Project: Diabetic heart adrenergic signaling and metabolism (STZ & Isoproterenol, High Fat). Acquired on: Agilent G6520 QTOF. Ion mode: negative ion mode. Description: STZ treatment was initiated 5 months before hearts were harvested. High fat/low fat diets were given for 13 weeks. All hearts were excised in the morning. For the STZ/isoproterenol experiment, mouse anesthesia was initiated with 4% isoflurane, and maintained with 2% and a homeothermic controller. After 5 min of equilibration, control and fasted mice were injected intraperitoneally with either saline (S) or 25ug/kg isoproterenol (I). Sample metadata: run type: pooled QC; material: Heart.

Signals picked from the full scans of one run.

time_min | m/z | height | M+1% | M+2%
5.23 | 150.034 | 1.4e3 | - | -
5.23 | 113.044 | 9.4e2 | - | -
5.25 | 253.133 | 1.1e3 | - | -
5.25 | 188.130 | 1.1e3 | - | -
5.27 | 97.023 | 1.9e3 | - | -
5.27 | 381.107 | 8.2e2 | - | -
5.28 | 212.058 | 1.9e3 | - | -
5.28 | 241.082 | 1.6e3 | - | -
5.28 | 313.223 | 1.3e3 | - | -
5.28 | 330.243 | 1.3e3 | - | -
5.28 | 301.079 | 1.1e3 | - | -
5.28 | 183.128 | 1.0e3 | - | -
5.30 | 455.108 | 1.1e3 | - | -
5.30 | 180.052 | 9.0e2 | - | -
5.30 | 850.518 | 8.5e2 | - | -
5.30 | 380.078 | 8.4e2 | - | -
5.32 | 285.094 | 2.1e3 | - | -
5.32 | 822.531 | 1.2e3 | - | -
5.32 | 474.179 | 1.1e3 | - | -
5.32 | 572.447 | 9.9e2 | - | -
5.33 | 257.224 | 1.4e3 | - | -
5.33 | 682.570 | 1.1e3 | 53 | -
5.33 | 657.559 | 1.0e3 | - | -
5.33 | 640.526 | 9.7e2 | - | -
5.33 | 251.189 | 9.3e2 | - | -
5.33 | 658.555 | 8.8e2 | - | -
5.35 | 496.145 | 1.6e3 | - | -
5.35 | 248.961 | 1.2e3 | - | -
5.35 | 899.475 | 8.3e2 | - | -
5.36 | 635.191 | 1.2e3 | 54 | -
5.36 | 149.039 | 1.1e3 | - | -
5.36 | 776.522 | 8.5e2 | - | -
5.38 | 817.614 | 1.0e3 | - | -
5.38 | 848.489 | 8.9e2 | - | -
5.38 | 243.116 | 8.4e2 | - | -
5.40 | 797.511 | 2.8e3 | 51 | -
5.40 | 819.533 | 9.0e2 | - | -
5.41 | 501.233 | 1.4e3 | - | -
5.41 | 113.048 | 1.2e3 | - | -
5.43 | 900.482 | 1.1e3 | - | -
5.43 | 642.533 | 1.1e3 | 48 | -
5.43 | 499.270 | 8.2e2 | - | -
5.45 | 211.993 | 4.2e3 | - | -
5.45 | 169.116 | 1.9e3 | - | -
5.45 | 609.168 | 1.5e3 | - | -
5.46 | 253.135 | 2.2e3 | - | -
5.46 | 300.076 | 8.5e2 | - | -
5.48 | 881.493 | 3.7e3 | 60 | -
5.48 | 656.554 | 1.6e3 | - | -
5.48 | 421.210 | 1.6e3 | - | -
5.48 | 442.123 | 1.1e3 | - | -
5.48 | 180.049 | 1.0e3 | - | -
5.50 | 211.124 | 2.1e3 | - | -
5.50 | 368.348 | 1.8e3 | - | -
5.50 | 170.004 | 1.0e3 | - | -
5.51 | 474.175 | 1.0e3 | - | -
5.53 | 478.068 | 1.5e3 | - | -
5.53 | 573.144 | 1.2e3 | - | -
5.53 | 241.084 | 1.1e3 | - | -
5.55 | 750.501 | 2.9e3 | - | -
5.55 | 436.086 | 2.2e3 | 23 | -
5.55 | 436.146 | 2.0e3 | - | -
5.55 | 177.033 | 1.3e3 | - | -
5.55 | 937.978 | 9.3e2 | - | -
5.56 | 421.114 | 2.7e3 | - | -
5.58 | 241.191 | 1.1e3 | - | -
5.58 | 962.618 | 9.8e2 | - | -
5.60 | 315.242 | 3.1e3 | 25 | -
5.60 | 292.161 | 1.9e3 | - | -
5.60 | 993.555 | 1.3e3 | 68 | -
5.60 | 309.203 | 1.1e3 | - | -
5.60 | 293.165 | 9.0e2 | - | -
5.61 | 406.143 | 3.7e3 | - | -
5.61 | 313.227 | 2.9e3 | - | -
5.61 | 228.120 | 2.0e3 | - | -
5.61 | 1132.598 | 1.0e3 | - | -
5.61 | 342.991 | 8.8e2 | - | -
5.61 | 832.598 | 8.7e2 | - | -
5.61 | 615.077 | 8.2e2 | - | -
5.63 | 543.123 | 2.3e3 | - | -
5.65 | 581.211 | 1.4e3 | - | -
5.65 | 442.118 | 1.1e3 | - | -
5.65 | 1131.565 | 9.6e2 | - | -
5.66 | 173.110 | 4.1e3 | - | -
5.66 | 161.038 | 1.5e3 | - | -
5.66 | 171.127 | 1.4e3 | - | -
5.68 | 573.138 | 1.2e3 | - | -
5.68 | 1109.584 | 1.0e3 | - | -
5.70 | 327.018 | 3.7e3 | - | -
5.70 | 1074.611 | 2.4e3 | - | -
5.70 | 609.170 | 1.5e3 | 39 | -
5.70 | 536.139 | 1.4e3 | - | -
5.70 | 341.073 | 1.3e3 | - | -
5.71 | 557.118 | 3.9e3 | 33 | -
5.71 | 136.027 | 3.7e3 | - | -
5.71 | 108.015 | 3.2e3 | - | -
5.71 | 326.023 | 1.7e3 | - | -
5.71 | 718.220 | 1.5e3 | - | -
5.71 | 391.273 | 9.2e2 | - | -
5.73 | 169.114 | 1.3e3 | - | -
5.73 | 306.042 | 1.1e3 | - | -
5.75 | 340.994 | 1.5e3 | - | -
5.75 | 1108.580 | 1.4e3 | - | -
5.75 | 696.235 | 1.3e3 | 38 | -
5.75 | 207.003 | 1.3e3 | - | -
5.75 | 309.207 | 9.4e2 | - | -
5.76 | 287.151 | 1.0e3 | - | -
5.76 | 254.064 | 9.8e2 | - | -
5.76 | 359.107 | 9.1e2 | - | -
5.76 | 380.078 | 8.3e2 | - | -
5.78 | 271.093 | 1.1e3 | - | -
5.78 | 600.216 | 1.1e3 | - | -
5.80 | 239.067 | 2.7e3 | - | -
5.80 | 1130.561 | 1.4e3 | - | -
5.80 | 171.004 | 1.2e3 | - | -
5.80 | 806.513 | 1.0e3 | - | -
5.81 | 961.608 | 1.3e3 | - | -
5.81 | 907.529 | 1.2e3 | - | -
5.81 | 243.185 | 1.1e3 | - | -
5.81 | 1110.582 | 9.3e2 | 61 | -
5.81 | 239.153 | 8.4e2 | - | -
5.83 | 330.237 | 9.4e2 | - | -
5.83 | 241.203 | 8.9e2 | - | -
5.85 | 466.139 | 2.0e3 | - | -
5.86 | 429.358 | 1.2e3 | - | -
5.88 | 486.121 | 4.2e3 | 23 | 44
5.88 | 464.139 | 4.1e3 | - | -
5.88 | 857.337 | 1.2e3 | 38 | -
5.90 | 222.081 | 1.5e3 | - | -
5.90 | 309.262 | 1.3e3 | - | -
5.90 | 818.514 | 1.2e3 | 63 | -
5.90 | 157.006 | 8.5e2 | - | -
5.91 | 289.045 | 2.9e3 | - | -
5.91 | 625.241 | 1.5e3 | 34 | 46
5.93 | 465.144 | 1.8e3 | - | -
5.95 | 647.222 | 1.4e3 | 35 | 47
5.95 | 171.131 | 1.1e3 | - | -
5.95 | 851.530 | 8.2e2 | - | -
5.96 | 793.533 | 1.8e3 | - | -
5.96 | 222.086 | 1.3e3 | - | -
5.96 | 442.115 | 9.0e2 | - | -
5.96 | 177.035 | 8.9e2 | - | -
5.98 | 271.090 | 1.5e3 | - | -
5.98 | 488.232 | 1.4e3 | - | -
5.98 | 254.063 | 1.1e3 | - | -
6.01 | 165.084 | 9.8e2 | - | -
6.03 | 120.033 | 1.1e3 | - | -
6.04 | 198.063 | 2.4e3 | - | -
6.04 | 343.109 | 1.8e3 | - | -
6.04 | 845.524 | 9.1e2 | - | -
6.06 | 221.109 | 1.2e3 | - | -
6.08 | 838.526 | 1.5e3 | - | -
6.08 | 1121.988 | 9.1e2 | - | -
6.08 | 349.109 | 8.4e2 | - | -
6.09 | 262.118 | 1.0e3 | - | -
6.09 | 171.129 | 9.9e2 | - | -
6.09 | 125.015 | 9.0e2 | - | -
6.11 | 739.512 | 1.0e3 | - | -
6.13 | 160.091 | 1.9e3 | - | -
6.13 | 173.109 | 1.3e3 | - | -
6.14 | 837.522 | 3.8e3 | - | -
6.14 | 311.211 | 2.1e3 | 21 | -
6.14 | 155.100 | 2.1e3 | - | -
6.14 | 465.151 | 1.3e3 | - | -
6.14 | 359.106 | 9.4e2 | - | -
6.16 | 745.461 | 3.6e3 | - | -
6.16 | 719.443 | 3.4e3 | 46 | -
6.16 | 938.964 | 8.3e2 | - | -
6.18 | 254.066 | 1.3e3 | - | -
6.18 | 309.263 | 9.3e2 | - | -
6.19 | 751.436 | 3.0e3 | - | -
6.19 | 1001.606 | 9.4e2 | 68 | -
6.21 | 804.526 | 4.5e3 | 58 | -
6.21 | 818.518 | 1.5e3 | - | -
6.23 | 891.567 | 3.4e3 | - | -
6.23 | 616.452 | 1.3e3 | - | -
6.23 | 738.514 | 1.1e3 | - | -
6.23 | 380.078 | 1.0e3 | - | -
6.23 | 221.111 | 9.7e2 | - | -
6.23 | 764.538 | 8.3e2 | - | -
6.24 | 249.135 | 2.9e3 | - | -
6.24 | 746.465 | 2.7e3 | - | -
6.24 | 538.173 | 1.7e3 | - | -
6.24 | 907.553 | 1.6e3 | - | -
6.24 | 900.485 | 1.5e3 | - | -
6.24 | 304.225 | 8.5e2 | - | -
6.26 | 898.465 | 1.5e3 | 55 | -
6.26 | 806.527 | 1.4e3 | - | -
6.28 | 159.095 | 2.2e3 | - | -
6.28 | 147.078 | 1.9e3 | - | -
6.28 | 110.971 | 1.8e3 | - | -
6.28 | 752.438 | 1.6e3 | - | -
6.29 | 906.558 | 2.4e3 | - | -
6.29 | 221.060 | 1.4e3 | - | -
6.29 | 222.089 | 9.9e2 | - | -
6.31 | 763.540 | 1.8e3 | - | -
6.31 | 777.464 | 1.1e3 | 63 | -
6.31 | 208.061 | 9.6e2 | - | -
6.33 | 761.550 | 3.2e3 | - | -
6.33 | 895.575 | 1.2e3 | - | -
6.33 | 381.359 | 1.0e3 | - | -
6.33 | 185.109 | 1.0e3 | - | -
6.33 | 144.103 | 8.2e2 | - | -
6.34 | 737.511 | 1.9e3 | - | -
6.34 | 57.032 | 9.1e2 | - | -
6.36 | 892.553 | 3.2e3 | - | -
6.36 | 540.172 | 1.1e3 | - | -
6.38 | 862.508 | 1.1e3 | - | -
6.39 | 465.143 | 1.1e3 | - | -
6.41 | 222.092 | 1.0e3 | - | -
6.41 | 381.082 | 1.0e3 | - | -
6.41 | 680.598 | 9.6e2 | - | -
6.41 | 558.447 | 9.0e2 | - | -
6.43 | 170.999 | 1.1e3 | - | -
6.43 | 92.923 | 1.1e3 | - | -
6.43 | 777.450 | 9.9e2 | - | -
6.44 | 378.076 | 2.5e3 | - | -
6.44 | 101.019 | 1.9e3 | - | -
6.46 | 738.517 | 9.8e2 | - | -
6.48 | 243.036 | 1.8e3 | - | -
6.48 | 177.083 | 9.1e2 | - | -
6.48 | 158.974 | 8.5e2 | - | -
6.49 | 407.143 | 1.3e3 | - | -
6.49 | 909.532 | 1.1e3 | - | -
6.51 | 886.516 | 9.7e2 | - | -
6.53 | 841.942 | 2.0e3 | 47 | -
6.53 | 359.105 | 1.1e3 | - | -
6.53 | 256.080 | 1.1e3 | - | -
6.53 | 789.513 | 8.9e2 | - | -
6.53 | 827.505 | 8.9e2 | - | -
6.56 | 173.105 | 2.9e3 | - | -
6.56 | 271.091 | 1.3e3 | - | -
6.56 | 847.601 | 8.3e2 | - | -
6.58 | 343.112 | 2.1e3 | - | -
6.58 | 762.549 | 1.7e3 | - | -
6.58 | 137.018 | 1.3e3 | - | -
6.58 | 810.493 | 9.5e2 | - | -
6.58 | 789.502 | 9.1e2 | - | -
6.59 | 600.216 | 1.1e3 | - | -
6.59 | 479.158 | 1.0e3 | - | -
6.59 | 862.515 | 1.0e3 | - | -
6.61 | 880.493 | 1.3e3 | - | -
6.61 | 443.116 | 1.1e3 | 35 | -
6.61 | 806.528 | 1.1e3 | - | -
6.62 | 761.525 | 3.1e3 | - | -
6.62 | 173.103 | 2.7e3 | - | -
6.62 | 751.441 | 1.6e3 | - | -
6.62 | 854.477 | 1.1e3 | - | -
6.62 | 772.501 | 9.1e2 | - | -
6.62 | 256.084 | 8.4e2 | - | -
6.64 | 909.530 | 8.9e2 | - | -
6.66 | 359.108 | 9.2e2 | - | -
6.66 | 279.015 | 8.3e2 | - | -
6.69 | 642.525 | 1.1e3 | - | -
6.69 | 208.059 | 9.3e2 | - | -
6.69 | 341.157 | 9.1e2 | - | -
6.71 | 762.525 | 1.6e3 | - | -
6.71 | 271.091 | 1.5e3 | - | -
6.71 | 771.495 | 1.4e3 | - | -
6.71 | 739.516 | 8.5e2 | - | -
6.72 | 760.469 | 2.5e3 | - | -
6.72 | 120.034 | 9.2e2 | - | -
6.74 | 309.210 | 1.5e3 | - | -
6.79 | 325.019 | 1.0e3 | - | -
6.79 | 309.263 | 9.6e2 | - | -
6.79 | 163.065 | 8.4e2 | - | -
6.81 | 781.527 | 1.2e3 | - | -
6.81 | 442.121 | 1.1e3 | - | -
6.81 | 854.494 | 9.6e2 | - | -
6.81 | 116.958 | 8.5e2 | - | -
6.82 | 799.523 | 1.1e3 | - | -
6.82 | 750.493 | 8.6e2 | - | -
6.84 | 722.464 | 1.6e3 | - | -
6.86 | 780.526 | 2.2e3 | - | -
6.86 | 806.528 | 1.3e3 | - | -
6.86 | 876.516 | 1.1e3 | - | -
6.86 | 991.923 | 9.6e2 | - | -
6.87 | 838.517 | 1.1e3 | 53 | -
6.87 | 717.431 | 8.4e2 | 58 | -
6.89 | 695.441 | 1.4e3 | - | -
6.89 | 208.055 | 1.1e3 | - | -
6.91 | 341.159 | 1.0e3 | - | -
6.91 | 810.503 | 9.6e2 | - | -
6.91 | 735.445 | 8.5e2 | - | -
6.92 | 877.565 | 1.1e3 | - | -
6.92 | 874.464 | 8.7e2 | - | -
6.94 | 645.282 | 2.3e3 | - | -
6.94 | 911.591 | 1.3e3 | 66 | -
6.96 | 869.554 | 4.4e3 | 47 | 21
6.97 | 851.551 | 3.7e3 | - | -
6.97 | 895.580 | 1.2e3 | - | -
6.99 | 176.037 | 1.3e3 | - | -
6.99 | 164.064 | 9.7e2 | - | -
7.01 | 146.017 | 8.6e2 | - | -
7.01 | 842.942 | 8.3e2 | - | -
7.02 | 860.510 | 3.7e3 | 35 | -
7.02 | 129.085 | 2.1e3 | - | -
7.02 | 292.061 | 1.7e3 | - | -
7.02 | 644.271 | 1.7e3 | - | -
7.02 | 763.532 | 1.5e3 | 74 | -
7.02 | 789.506 | 1.4e3 | - | -
7.02 | 807.972 | 1.0e3 | - | -
7.02 | 877.550 | 1.0e3 | - | -
7.04 | 826.523 | 4.3e3 | - | -
7.04 | 680.591 | 8.3e2 | - | -
7.06 | 238.016 | 2.0e3 | - | -
7.06 | 258.910 | 9.6e2 | - | -
7.06 | 646.285 | 9.1e2 | - | -
7.07 | 620.582 | 1.1e3 | - | -
7.07 | 961.598 | 9.5e2 | 65 | -
7.07 | 856.491 | 8.6e2 | - | -
7.09 | 834.499 | 2.8e3 | - | -
7.09 | 721.464 | 2.5e3 | - | -
7.09 | 145.079 | 2.3e3 | - | -
7.09 | 812.513 | 1.9e3 | - | -
7.11 | 270.195 | 8.5e2 | - | -
7.12 | 242.070 | 2.3e3 | - | -
7.12 | 316.105 | 1.1e3 | - | -
7.12 | 187.092 | 1.1e3 | - | -
7.14 | 874.550 | 1.5e3 | - | -
7.14 | 465.143 | 9.7e2 | - | -
7.16 | 830.481 | 1.3e3 | - | -
7.16 | 163.033 | 1.0e3 | - | -
7.17 | 698.474 | 9.8e2 | - | -
7.17 | 727.437 | 9.6e2 | - | -
7.19 | 170.999 | 1.5e3 | - | -
7.19 | 842.934 | 8.5e2 | - | -
7.21 | 910.530 | 1.4e3 | - | -
7.21 | 882.512 | 8.9e2 | - | -
7.22 | 871.528 | 1.1e3 | - | -
7.22 | 831.478 | 8.5e2 | - | -
7.24 | 171.096 | 1.8e3 | - | -
7.24 | 835.505 | 1.1e3 | - | -
7.24 | 753.446 | 9.2e2 | 67 | -
7.26 | 892.571 | 1.2e3 | - | -
7.27 | 202.041 | 1.8e3 | - | -
7.27 | 679.226 | 1.3e3 | - | -
7.27 | 642.531 | 1.0e3 | - | -
7.27 | 813.519 | 9.8e2 | - | -
7.29 | 875.561 | 1.0e3 | - | -
7.29 | 743.505 | 9.3e2 | - | -
7.30 | 173.086 | 1.8e3 | - | -
7.32 | 677.226 | 2.6e3 | 41 | -
7.32 | 139.978 | 2.6e3 | - | -
7.32 | 356.206 | 2.3e3 | 36 | -
7.32 | 657.256 | 1.1e3 | - | -
7.34 | 827.527 | 2.0e3 | - | -
7.34 | 189.105 | 8.6e2 | - | -
7.34 | 937.604 | 8.5e2 | 72 | -
7.37 | 465.144 | 1.0e3 | - | -
7.37 | 305.235 | 8.8e2 | - | -
7.39 | 641.251 | 1.2e3 | - | -
7.40 | 882.511 | 8.7e2 | - | -
7.47 | 184.003 | 2.1e3 | - | -
7.47 | 271.088 | 1.5e3 | - | -
7.50 | 727.491 | 8.7e2 | - | -
7.50 | 194.042 | 8.3e2 | - | -
7.52 | 211.071 | 2.2e3 | - | -
7.52 | 239.960 | 9.4e2 | - | -
7.54 | 277.204 | 1.2e3 | - | -
7.54 | 305.237 | 9.8e2 | - | -
7.55 | 479.161 | 1.1e3 | - | -
7.57 | 597.284 | 3.7e3 | - | -
7.57 | 813.509 | 8.7e2 | - | -
7.59 | 828.529 | 1.7e3 | - | -
7.59 | 120.031 | 8.7e2 | - | -
7.60 | 853.549 | 1.9e3 | - | -
7.60 | 157.079 | 1.5e3 | - | -
7.60 | 620.579 | 1.2e3 | - | -
7.60 | 1159.962 | 8.5e2 | - | -
7.62 | 842.945 | 8.6e2 | - | -
7.64 | 598.287 | 1.2e3 | - | -
7.64 | 991.925 | 9.2e2 | - | -
7.65 | 756.527 | 3.6e3 | - | -
7.67 | 284.256 | 1.3e3 | - | -
7.69 | 872.517 | 1.1e3 | - | -
7.70 | 795.509 | 3.7e3 | - | -
7.70 | 407.143 | 1.5e3 | - | -
7.70 | 884.515 | 8.7e2 | - | -
7.70 | 737.491 | 8.4e2 | - | -
7.72 | 852.546 | 3.5e3 | - | -
7.72 | 821.532 | 2.0e3 | - | -
7.72 | 730.461 | 1.1e3 | - | -
7.72 | 465.133 | 1.1e3 | - | -
7.72 | 887.586 | 1.0e3 | 63 | -
7.72 | 892.570 | 8.7e2 | - | -
7.74 | 671.447 | 2.2e3 | 41 | -
7.74 | 854.531 | 1.7e3 | - | -
7.74 | 600.217 | 1.2e3 | - | -
7.74 | 769.522 | 1.0e3 | - | -
7.74 | 856.526 | 8.9e2 | - | -
7.74 | 937.979 | 8.4e2 | - | -
7.75 | 878.563 | 2.3e3 | 55 | 54
7.75 | 173.099 | 2.0e3 | - | -
7.75 | 225.081 | 1.0e3 | - | -
7.75 | 727.500 | 1.0e3 | 45 | -
7.77 | 571.272 | 2.5e3 | - | -
7.77 | 825.549 | 1.3e3 | - | -
7.77 | 763.505 | 1.2e3 | - | -
7.77 | 465.144 | 1.0e3 | - | -
